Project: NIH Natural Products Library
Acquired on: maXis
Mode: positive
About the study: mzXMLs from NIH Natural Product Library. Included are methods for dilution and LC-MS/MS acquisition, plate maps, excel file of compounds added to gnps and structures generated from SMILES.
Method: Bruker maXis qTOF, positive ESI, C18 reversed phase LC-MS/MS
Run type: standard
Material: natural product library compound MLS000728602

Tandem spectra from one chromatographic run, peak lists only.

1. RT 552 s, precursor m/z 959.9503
m/z 149.0540  366, 158.9606  485, 172.0620  406, 226.9533  386, 242.9299  435, 265.9668  356, 378.9055  396, 430.9230  376, 439.7390  376, 537.4091  356, 538.3864  999, 540.4059  366, 889.6027  386, 890.5408  514

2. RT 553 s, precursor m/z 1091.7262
m/z 226.9539  176, 240.9583  210, 348.8244  136, 409.1481  999, 412.1330  130, 430.9230  160, 497.8434  144, 535.7067  146, 540.9618  181, 577.3323  932, 578.3398  522, 579.3369  458, 580.3309  264, 998.7259  125

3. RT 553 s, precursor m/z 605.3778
m/z 158.9663  461, 281.0439  280, 299.0509  251, 306.7964  222, 337.8752  222, 530.2939  286, 537.3928  999, 538.4049  625, 539.3844  228, 556.2471  321, 581.3271  362, 586.6948  310, 586.9600  304, 601.4611  234

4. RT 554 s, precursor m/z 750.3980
m/z 383.8846  212, 434.7408  166, 531.8763  163, 537.3942  363, 653.3220  178, 688.0327  163, 693.3469  212, 695.0303  178, 709.3831  999, 709.4945  174, 710.3767  738, 711.2056  166, 711.3877  814, 712.3775  276

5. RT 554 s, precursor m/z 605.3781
m/z 129.9896  201, 265.9798  235, 269.2063  235, 273.0241  201, 278.6933  279, 369.2169  206, 537.3996  999, 538.3934  294, 539.3893  333, 554.3664  230, 558.3192  269, 565.2774  196, 601.9982  255, 602.3352  299

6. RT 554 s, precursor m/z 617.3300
m/z 153.9855  455, 162.9351  682, 221.9968  503, 222.9983  544, 240.9592  999, 245.0253  455, 329.1111  707, 409.1513  959, 410.1499  901, 410.1781  447, 411.1363  950, 572.3263  552, 577.3256  641, 579.3226  585

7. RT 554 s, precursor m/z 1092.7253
m/z 98.9246  236, 226.9479  269, 242.9579  358, 378.7157  264, 390.9634  245, 409.1483  500, 411.1402  339, 503.0438  273, 577.3342  933, 578.3365  368, 579.3304  999, 580.3438  716, 596.8428  250, 986.7799  292

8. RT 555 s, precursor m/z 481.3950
m/z 140.1409  453, 151.9868  351, 156.9338  509, 163.8705  74, 235.1697  46, 272.8765  268, 335.7826  222, 336.8082  250, 339.0510  176, 455.2284  296, 481.4020  999

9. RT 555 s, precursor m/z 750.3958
m/z 122.9246  254, 226.9574  260, 243.9426  254, 356.4041  260, 383.4485  266, 450.7256  290, 537.3917  355, 630.3004  260, 648.8125  266, 693.3380  278, 694.3597  384, 709.3752  999, 710.3775  550, 711.3767  585

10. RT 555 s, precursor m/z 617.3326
m/z 178.9171  555, 182.9401  666, 184.9383  525, 192.9621  464, 222.9438  494, 240.9612  999, 242.9619  706, 329.1102  898, 329.1380  605, 409.1272  474, 411.1305  696, 471.1841  686, 571.9652  494, 577.3372  626

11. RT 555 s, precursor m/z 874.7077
m/z 141.9389  421, 158.9707  258, 226.0753  272, 226.9486  353, 274.0054  299, 359.1033  251, 365.1328  285, 402.3680  265, 537.3940  999, 538.3964  686, 538.7614  299, 539.3846  387, 540.4102  306, 728.7924  306

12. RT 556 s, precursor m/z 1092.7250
m/z 158.9615  150, 160.0383  144, 226.9523  118, 238.9050  118, 240.9614  224, 371.1703  118, 378.9137  153, 409.1543  124, 537.4231  183, 577.3321  999, 578.3336  336, 579.3379  648, 580.3340  324, 685.7540  168

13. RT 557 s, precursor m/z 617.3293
m/z 140.9968  401, 160.9965  401, 172.9746  401, 186.9984  616, 222.9738  541, 240.9577  924, 242.9615  999, 292.8098  411, 331.0872  411, 537.4180  495, 571.2849  430, 577.3267  430, 577.3337  523, 614.3630  495

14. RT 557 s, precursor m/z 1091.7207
m/z 226.9552  270, 236.9004  222, 240.9567  257, 242.9746  257, 409.1408  319, 503.8618  236, 577.3414  777, 578.3409  999, 579.3315  902, 580.3112  541, 580.3510  250, 691.8029  229, 776.7363  250, 904.7640  243

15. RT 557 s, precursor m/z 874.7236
m/z 158.9684  140, 200.9616  172, 218.8914  127, 226.9441  254, 307.8645  130, 308.3012  153, 357.1335  146, 359.1071  133, 527.8364  137, 537.4006  999, 538.3942  264, 539.4003  218, 609.7690  146, 756.6439  153

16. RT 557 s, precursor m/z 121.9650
m/z 106.0464  329, 106.0689  271, 107.0766  999

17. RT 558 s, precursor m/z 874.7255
m/z 226.9518  168, 243.9520  148, 263.1605  196, 265.9672  188, 312.9702  144, 355.0716  156, 362.2520  144, 400.8006  176, 537.3953  999, 538.3948  392, 538.4751  172, 540.4258  160, 563.6564  140, 746.7183  144

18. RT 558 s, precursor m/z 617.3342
m/z 161.9424  472, 162.9292  999, 196.8606  538, 231.0038  549, 240.9561  505, 242.9613  560, 320.2335  593, 331.1343  494, 332.1382  494, 405.1516  538, 409.1419  692, 417.0193  505, 446.2789  604, 559.2093  549

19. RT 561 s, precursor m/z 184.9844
m/z 98.9638  451, 100.9562  413, 116.9719  999, 117.9635  567, 119.9592  451, 122.9356  384, 126.8547  432, 126.9697  624, 128.9595  346, 131.9532  403, 134.9722  442, 148.9594  500, 155.0619  922, 155.9728  653

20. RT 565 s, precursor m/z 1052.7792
m/z 344.9139  155, 379.9873  208, 530.7847  140, 535.3984  166, 537.3972  999, 537.7911  121, 538.3992  428, 539.4263  117, 579.1796  148, 718.6508  121, 758.5056  117, 784.0690  208, 829.3672  151, 836.7661  201

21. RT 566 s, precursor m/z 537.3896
m/z 95.0069  621, 125.9772  772, 170.9228  772, 273.2442  742, 335.3297  833, 344.9207  651, 371.0008  682, 405.4310  742, 421.3171  999, 428.7933  666, 447.6789  757, 456.1195  999, 493.9471  651, 519.2599  757

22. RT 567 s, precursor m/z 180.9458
m/z 97.9372  68, 97.9707  999, 113.9605  340, 117.9511  379, 118.9475  227, 121.0317  318, 140.9491  280, 144.9803  288

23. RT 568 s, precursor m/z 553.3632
m/z 115.9600  451, 173.9912  471, 178.9964  999, 186.8672  423, 256.8567  384, 274.8651  394, 304.2841  509, 307.3504  442, 355.8923  394, 394.7776  480, 435.7906  471, 464.1669  577, 474.4284  490, 545.9487  403

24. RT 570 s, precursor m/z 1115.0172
m/z 135.8221  71, 176.0155  68, 178.0191  60, 192.0243  53, 194.0369  999, 195.1384  81, 196.0325  250, 197.0347  59, 202.0048  117, 212.0028  59, 301.1543  54, 613.3713  56, 738.0248  66, 898.8582  68

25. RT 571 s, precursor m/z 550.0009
m/z 115.9596  999, 139.9681  451, 166.9356  528, 201.8568  471, 247.9471  547, 249.0043  461, 249.1551  624, 267.9832  480, 386.9795  471, 399.2518  461, 430.2914  461, 452.2350  471, 483.7564  461, 527.8953  471

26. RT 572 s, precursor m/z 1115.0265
m/z 122.0236  107, 160.9256  72, 176.0282  72, 192.0148  84, 193.0283  72, 194.0375  999, 195.0363  74, 195.0911  79, 196.0330  430, 197.0357  187, 349.2224  74, 536.1769  69, 668.3017  109, 882.0151  75

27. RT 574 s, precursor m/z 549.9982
m/z 115.9614  873, 137.0309  547, 166.9446  999, 261.3232  463, 331.7355  515, 349.9891  494, 363.2335  494, 379.7935  536, 409.1995  484, 411.7883  452, 436.2821  547, 460.2272  515, 470.7950  547, 545.9919  463

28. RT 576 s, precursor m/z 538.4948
m/z 229.0236  485, 231.8879  406, 240.1124  495, 321.9344  406, 334.8969  435, 353.4269  514, 374.8951  495, 395.0872  495, 395.4758  999, 412.7745  435, 416.7224  475, 428.2504  435, 440.2447  445, 445.1946  623

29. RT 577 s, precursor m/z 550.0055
m/z 95.0149  438, 115.9596  999, 117.9563  386, 210.9435  377, 267.9899  394, 301.2546  456, 332.7877  377, 375.3115  456, 413.7739  386, 433.9544  403, 459.7322  386, 507.7827  359, 521.6448  438, 523.9474  377

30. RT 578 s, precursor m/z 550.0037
m/z 115.9602  999, 117.9621  571, 139.0536  557, 184.9463  599, 185.9562  699, 229.9310  728, 237.0596  614, 248.9164  557, 278.8131  628, 315.9416  685, 319.9362  699, 349.8290  628, 426.2879  785, 443.4476  614

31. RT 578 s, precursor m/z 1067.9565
m/z 123.9705  388, 146.9717  316, 150.9897  316, 164.9795  288, 166.0278  295, 174.9796  999, 176.9736  402, 268.8572  302, 271.9040  388, 328.9501  410, 399.1882  302, 433.9447  345, 824.9771  316, 846.9878  280

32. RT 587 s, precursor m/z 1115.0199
m/z 136.1493  184, 140.8525  209, 167.0140  163, 170.0240  184, 177.1748  217, 194.0365  999, 195.0365  351, 196.0339  715, 197.0405  184, 212.0056  184, 213.9983  171, 469.7331  226, 479.8115  180, 882.2456  180

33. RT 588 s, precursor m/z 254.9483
m/z 130.0623  392, 134.9120  372, 149.8991  411, 160.9004  411, 165.9017  656, 169.9150  460, 177.9067  411, 178.9169  392, 183.9137  999, 203.9405  401, 213.8498  353, 213.9371  500, 217.8558  500, 234.9620  637

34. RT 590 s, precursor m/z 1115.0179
m/z 146.9644  73, 188.9820  144, 193.9695  97, 194.0343  999, 195.0392  123, 196.0331  387, 196.0652  92, 198.0461  84, 203.0036  107, 206.0235  146, 221.9879  68, 643.6965  76, 861.7460  76, 943.5865  102

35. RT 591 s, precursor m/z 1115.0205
m/z 121.9818  188, 176.0215  111, 192.0230  122, 192.9812  167, 194.0354  999, 195.0437  139, 196.0326  880, 197.0754  118, 206.0377  191, 624.6808  108, 645.5818  139, 794.9568  111, 854.5397  139, 917.9388  115
